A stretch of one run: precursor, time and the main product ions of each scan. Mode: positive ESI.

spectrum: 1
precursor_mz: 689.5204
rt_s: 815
mass: [97.0662,102.0659,142.9348,146.0914,175.0744,184.8843,195.1195,199.0348,253.2788,300.8155,311.1138,327.2236,332.2124,339.1172,364.1313,371.7417,416.2617,430.2966,440.2787,458.3365,479.3652,514.2966,525.3940,538.5010,542.3178,547.4403,567.1102,584.3946,651.4359,657.3903,665.0932,686.3239,686.7894,687.3933,687.4678,689.5173]
height: [10,11,10,11,12,9,10,10,9,9,11,11,11,9,10,13,9,12,10,10,10,10,11,9,10,10,9,9,10,11,11,10,12,21,12,100]

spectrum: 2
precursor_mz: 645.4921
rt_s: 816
mass: [151.1068,157.1251,170.1308,195.1473,215.1505,236.9580,246.2514,250.1973,251.1119,251.1698,262.8643,268.0851,274.1662,279.9796,314.2171,337.1062,352.2509,357.1513,367.9835,381.0660,393.1977,418.7429,431.9016,432.2776,469.2992,518.2148,528.3866,556.4995,565.2886,572.4189,596.7941,607.5985,629.6078,643.4200,643.4860,645.4913]
height: [4,4,4,4,4,4,5,5,4,4,4,4,4,4,4,3,4,4,4,4,4,4,4,5,4,3,3,4,4,3,4,3,4,5,5,100]

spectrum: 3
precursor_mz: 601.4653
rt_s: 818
mass: [138.0554,153.0703,162.9130,202.0917,205.0924,209.0051,209.1230,231.1074,254.1936,259.1014,267.1648,282.2726,285.1553,286.9101,298.1012,303.9976,320.1005,327.2167,339.1681,373.3143,395.1753,409.1813,434.8976,449.2504,464.4544,471.7137,476.0495,488.2793,532.2271,566.1254,571.2923,576.7977,581.4952,582.8141,599.6080,601.4663]
height: [2,2,2,2,2,2,3,2,2,2,2,2,2,2,2,2,2,2,2,2,2,4,2,2,2,2,2,2,2,2,2,2,3,3,2,100]

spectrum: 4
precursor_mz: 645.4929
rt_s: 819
mass: [107.9684,109.9686,124.0810,163.1569,164.9279,177.1211,194.8947,211.0909,242.0460,247.1568,262.1042,288.1741,304.3038,317.2546,321.1505,327.0765,363.1719,373.2260,388.2784,409.1938,444.2830,455.0099,460.1122,505.3407,516.2979,557.1749,560.4877,587.5794,601.2115,604.3641,608.3925,608.4415,639.5623,642.9146,643.5032,645.4977]
height: [9,11,8,9,12,11,10,9,8,8,10,14,8,8,10,10,9,8,13,9,9,9,9,11,10,9,10,11,9,9,11,9,8,10,13,100]

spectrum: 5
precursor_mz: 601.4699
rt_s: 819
mass: [113.0691,133.0868,143.0824,159.0774,162.1052,203.0653,213.0017,245.0897,247.0791,258.8390,260.0525,280.0766,313.0560,320.2149,335.2776,335.7145,338.0495,341.8574,343.8154,348.2600,365.1071,371.2440,373.1806,374.2027,405.2722,409.2957,413.2988,415.1800,432.2413,443.1491,460.0023,528.8264,575.3867,599.4184,599.4828,601.4679]
height: [6,6,7,6,5,7,6,7,6,5,5,5,7,6,6,6,5,6,5,5,6,5,7,6,7,6,7,5,7,6,6,7,6,5,6,100]

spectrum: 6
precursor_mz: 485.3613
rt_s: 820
mass: [104.0111,107.9686,133.9988,160.0114,163.8002,175.1481,178.0566,182.1218,184.9002,186.0430,191.0130,199.0882,209.0733,215.0285,232.0517,241.0579,254.9839,269.9995,302.1929,313.3022,325.2105,344.2210,349.0691,360.0504,373.1921,381.2415,391.3600,423.3609,425.1788,425.3592,426.2041,449.2289,482.4646,483.1504,483.4088,485.3620]
height: [12,9,9,9,12,9,9,10,10,10,11,10,9,9,12,9,9,10,12,12,9,10,9,9,10,10,11,10,12,10,9,9,17,10,15,100]

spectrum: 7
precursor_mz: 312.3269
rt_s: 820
mass: [102.0921,111.0387,115.9620,116.1086,120.0798,125.1285,128.1078,130.1157,135.1194,140.9976,144.1375,145.1369,157.0592,158.1587,168.1767,181.1493,183.0162,183.1183,189.1358,201.1635,205.0217,213.0017,216.8658,231.9639,234.1730,236.1208,238.2177,238.9608,244.7942,254.1529,256.2655,257.0958,272.1791,274.2622,297.1210,312.3255]
height: [7,7,7,7,6,5,7,6,10,6,7,7,11,8,6,8,7,7,6,7,7,5,7,6,6,8,6,6,7,6,9,6,6,7,7,100]

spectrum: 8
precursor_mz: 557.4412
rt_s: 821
mass: [111.0491,139.0477,163.0074,166.0952,168.1226,174.0503,187.1263,199.1443,216.9536,217.0824,265.1449,273.1473,274.7924,307.2658,360.3295,385.3899,391.3638,396.1720,405.2921,409.1951,421.2448,437.1771,467.0892,483.0672,499.2428,504.0287,509.4205,510.6595,532.1638,539.3550,547.3244,555.0712,555.3120,555.3734,555.4576,557.4378]
height: [3,4,3,4,3,3,4,3,3,3,4,3,3,3,3,3,3,3,4,4,3,3,3,3,3,4,3,3,3,3,3,3,3,7,3,100]

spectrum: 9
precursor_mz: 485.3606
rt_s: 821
mass: [95.0887,105.0719,157.0158,168.0375,180.0674,183.0295,188.0002,189.1630,207.0073,209.1492,233.2188,242.0526,243.0793,256.0228,268.9780,271.1146,284.3105,285.3303,286.1670,309.0803,319.1770,321.0406,327.0591,327.2137,329.1799,358.9046,365.6504,379.1677,389.1412,400.1423,417.7923,445.1388,482.2805,483.3395,483.3880,485.3607]
height: [4,4,5,5,4,4,4,4,4,5,5,5,5,5,4,4,4,5,4,4,4,4,4,4,4,4,4,4,4,4,4,4,5,6,8,100]

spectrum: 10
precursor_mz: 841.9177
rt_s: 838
mass: [160.1345,186.1205,244.1673,247.8293,254.9455,273.1836,331.2144,379.2371,380.2504,380.7250,409.7740,410.2066,437.2784,438.2640,438.3086,438.7810,467.3015,467.8101,496.3237,496.8291,525.3210,525.3652,525.8588,554.3726,583.8729,583.9164,603.4171,612.9219,614.4337,621.4214,670.4763,672.3615,680.4708,738.4966,837.8559,841.9190]
height: [17,16,15,16,15,16,21,15,30,18,22,15,20,17,16,23,34,19,35,22,26,25,15,23,15,16,26,25,16,16,18,16,23,15,21,100]

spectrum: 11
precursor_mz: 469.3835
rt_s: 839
mass: [118.9714,149.0663,158.9661,170.9617,173.9977,179.1482,191.1776,200.9857,213.1117,214.8068,225.0498,227.0971,240.9897,268.9908,283.2789,295.1538,304.0337,311.1287,325.2030,328.7542,345.2392,367.3359,371.1785,372.7273,380.9694,385.2726,409.1885,425.3218,429.0522,430.1646,449.3296,466.3331,466.4533,467.3800,467.5014,469.3844]
height: [6,8,8,7,9,7,10,10,7,9,7,9,6,7,7,7,7,7,6,7,7,7,7,8,7,8,11,8,7,7,12,7,7,8,7,100]

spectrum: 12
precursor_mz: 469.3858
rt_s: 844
mass: [123.0801,123.1286,130.1631,135.9662,158.9644,163.9017,170.9668,172.1149,184.8842,193.0014,209.0886,213.0420,233.0820,241.0205,253.0732,263.1868,269.1082,282.1525,293.8983,296.2715,305.0955,310.1993,311.1312,311.1593,321.2361,322.1060,329.2444,345.0434,357.1440,375.2026,390.0471,391.1825,402.7146,410.2097,420.2214,469.3878]
height: [8,11,10,10,8,6,9,7,7,7,8,8,7,7,7,9,9,7,8,8,7,8,10,10,7,6,8,10,7,9,7,10,9,10,8,100]

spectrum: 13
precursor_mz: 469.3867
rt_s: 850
mass: [144.0110,173.0498,176.1412,177.1133,184.8813,188.1118,188.9087,188.9852,199.0487,213.0275,223.1068,224.0430,234.8546,236.1785,237.0561,241.0421,275.1316,285.1219,292.9620,296.9219,311.1242,316.2961,333.0788,336.3263,338.0746,371.1593,402.1285,410.2237,413.2655,419.1338,421.2607,452.3853,461.9778,466.5434,467.5513,469.3857]
height: [13,14,15,11,13,11,11,13,13,10,10,10,10,11,11,13,11,11,13,11,11,11,12,11,10,11,14,10,11,11,13,12,11,25,13,100]

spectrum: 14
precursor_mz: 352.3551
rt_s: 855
mass: [95.0829,103.9219,120.9767,127.9750,131.0879,142.1263,148.0851,158.9671,159.1175,163.0683,167.9911,170.1467,183.0726,195.1004,207.0988,209.0783,213.1002,218.9108,230.1268,239.1727,245.1830,260.1229,261.0823,268.0953,276.1417,284.2927,285.2263,291.2094,293.2141,311.0509,311.1421,314.2141,315.3038,333.1625,350.1891,352.3583]
height: [6,6,5,7,5,7,5,5,7,5,6,7,7,8,6,6,5,6,5,6,5,5,5,6,8,9,8,5,6,5,5,5,6,5,6,100]

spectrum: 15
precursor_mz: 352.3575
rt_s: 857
mass: [90.9746,147.0820,153.0977,159.0925,164.0471,164.0853,165.0875,173.0971,174.9852,175.1456,178.0115,184.9899,196.2043,197.0796,197.9736,199.0098,204.0750,209.0803,212.0078,215.1102,223.1101,236.0506,236.0964,243.1394,298.1839,298.3146,299.0085,308.1028,310.3398,315.1804,333.1504,334.1394,340.6861,350.2735,350.3367,352.3582]
height: [12,11,9,10,7,9,11,11,12,10,8,11,11,8,10,9,9,8,8,8,12,9,8,8,10,9,8,13,8,8,13,8,8,9,11,100]

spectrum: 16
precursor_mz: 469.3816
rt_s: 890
mass: [97.0582,116.9678,149.1316,158.9718,164.1460,165.0922,169.0488,187.0716,188.0652,191.0977,209.0970,213.0360,229.2767,231.0741,243.0582,257.8895,273.2453,275.1248,297.9912,320.6732,331.1947,343.2252,360.1515,369.2695,383.2381,399.2513,409.2050,411.1750,427.9777,466.3411,466.4190,466.5313,467.3590,467.4707,467.5218,469.3833]
height: [13,12,11,11,14,17,10,12,11,13,11,11,10,16,11,10,10,14,19,15,11,20,16,11,11,13,12,11,13,11,12,13,10,11,15,100]

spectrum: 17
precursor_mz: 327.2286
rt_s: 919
mass: [67.9545,84.0510,100.9602,110.1061,112.0712,117.9608,119.0991,151.0797,173.9606,174.8847,185.1326,186.8757,188.9985,192.8685,200.0423,211.9145,212.1692,215.8843,220.8595,221.8791,222.8807,228.8983,230.8662,231.8602,232.8722,235.2137,245.8925,253.1328,261.1105,261.9026,263.8801,290.0056,298.2312,310.3212,325.2115,327.2277]
height: [12,12,15,10,11,12,10,13,16,11,10,10,15,11,12,11,14,17,21,11,12,10,11,13,10,15,10,11,13,11,11,14,10,13,16,100]

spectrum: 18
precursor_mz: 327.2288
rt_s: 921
mass: [108.0034,115.9659,118.9646,128.9547,137.0877,158.9716,186.2160,190.9739,191.0783,192.8718,202.8684,203.1723,210.8769,215.8903,216.8856,217.8762,217.8985,218.8719,218.8925,219.8788,221.1156,228.8885,230.8649,233.8946,235.8957,240.8873,243.8985,246.9034,251.9135,256.2638,261.8980,261.9655,311.1516,325.1592,325.3277,327.2293]
height: [12,11,17,12,9,7,12,8,9,11,10,8,10,8,8,11,16,9,10,9,9,7,8,12,11,10,9,10,8,11,8,8,9,11,9,100]

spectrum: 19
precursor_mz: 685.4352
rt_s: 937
mass: [186.0395,254.0567,319.2822,361.2303,375.7985,379.1932,409.1893,411.2345,429.1577,437.0278,447.3036,454.1061,455.1656,518.9557,538.0563,553.3234,566.5781,577.2308,609.3873,619.4427,627.4085,630.1000,637.5113,647.0272,682.4214,682.5979,683.3044,683.3687,683.4474,685.4333]
height: [8,6,9,7,5,6,4,5,4,4,4,5,5,6,6,4,6,6,4,5,6,4,4,5,4,4,6,5,4,100]

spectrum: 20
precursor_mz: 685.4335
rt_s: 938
mass: [132.9830,217.0902,274.1391,278.9586,335.8331,341.1982,376.0913,396.1584,410.2152,429.7715,484.6523,497.2528,515.0552,519.2410,553.3139,554.3618,557.3470,559.8228,567.0275,571.1625,573.2737,617.4111,647.7756,659.7037,669.5272,672.2095,675.7393,680.1903,680.8229,682.4525,683.3199,683.5538,685.4346]
height: [5,3,3,3,3,3,4,4,4,5,3,3,4,4,4,5,3,3,4,5,4,4,4,5,5,4,5,4,3,4,3,4,100]

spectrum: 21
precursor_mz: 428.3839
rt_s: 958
mass: [89.0395,150.9331,154.9646,155.0388,156.1372,158.9540,161.9628,164.9591,176.9885,177.0890,177.1234,185.0107,187.0387,196.8918,197.0509,199.0930,210.0379,213.9243,225.0104,227.9569,241.0291,293.1075,298.1177,312.2815,313.1216,316.0019,327.2233,329.1281,330.1011,363.1636,384.3161,387.8116,426.1736,426.2024,426.3689,428.3878]
height: [8,10,9,11,9,8,7,9,7,8,8,13,7,7,11,10,7,7,7,8,9,11,9,8,13,8,8,11,8,8,9,7,7,13,9,100]

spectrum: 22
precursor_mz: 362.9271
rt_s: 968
mass: [67.1003,90.9776,92.9836,115.0516,137.1343,146.9934,147.9953,158.9625,159.9686,160.9657,161.0183,161.0486,167.9882,168.0268,170.9562,173.2248,184.8942,191.0124,226.9517,227.0338,230.0900,238.1158,243.0891,244.1110,290.2156,292.1931,303.7455,304.9037,324.3606,343.1366,360.2487,360.3701,361.1428,361.2152,361.2461,361.3304]
height: [7,11,7,7,7,6,8,100,7,7,8,6,7,6,6,7,8,6,32,6,8,7,7,9,7,6,7,7,7,7,10,7,11,6,6,9]

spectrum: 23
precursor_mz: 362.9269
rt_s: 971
mass: [90.9777,90.9971,142.0400,153.0677,158.9644,159.9707,160.9754,176.9649,182.0756,184.8893,186.9926,205.0085,214.8646,224.1378,226.9495,227.9541,229.0118,231.0226,251.0372,256.0443,268.0555,280.0657,283.0609,284.0685,294.9893,302.1367,309.0943,317.2967,324.3640,336.2491,358.9262,360.3485,361.1557,361.1824,361.2325,361.3064]
height: [8,11,10,7,100,7,9,7,7,7,8,11,9,8,51,11,8,8,7,8,8,12,7,9,8,8,10,8,7,7,8,9,8,10,8,10]

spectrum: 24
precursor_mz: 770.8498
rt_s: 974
mass: [85.9641,119.8659,133.0839,134.0856,158.9644,188.1057,222.9037,224.9178,226.9489,227.9408,231.0161,280.8940,287.2394,290.2387,291.9114,293.8905,294.9398,295.9695,301.2213,310.9058,360.8186,362.9234,383.0504,384.8244,430.9100,432.8511,440.8444,461.8394,482.8466,489.2931,498.9519,566.8713,580.8323,582.7214,630.6688,743.3506]
height: [9,8,8,9,25,8,7,7,100,8,7,8,8,9,9,9,11,9,7,7,8,19,7,9,12,7,8,8,8,7,7,7,7,10,7,8]

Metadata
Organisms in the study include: Homo sapiens, Rattus norvegicus
Mass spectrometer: maXis
Preparation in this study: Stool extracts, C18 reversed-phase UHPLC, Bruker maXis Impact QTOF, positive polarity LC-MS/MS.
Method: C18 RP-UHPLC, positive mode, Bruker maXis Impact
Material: stool
Dataset: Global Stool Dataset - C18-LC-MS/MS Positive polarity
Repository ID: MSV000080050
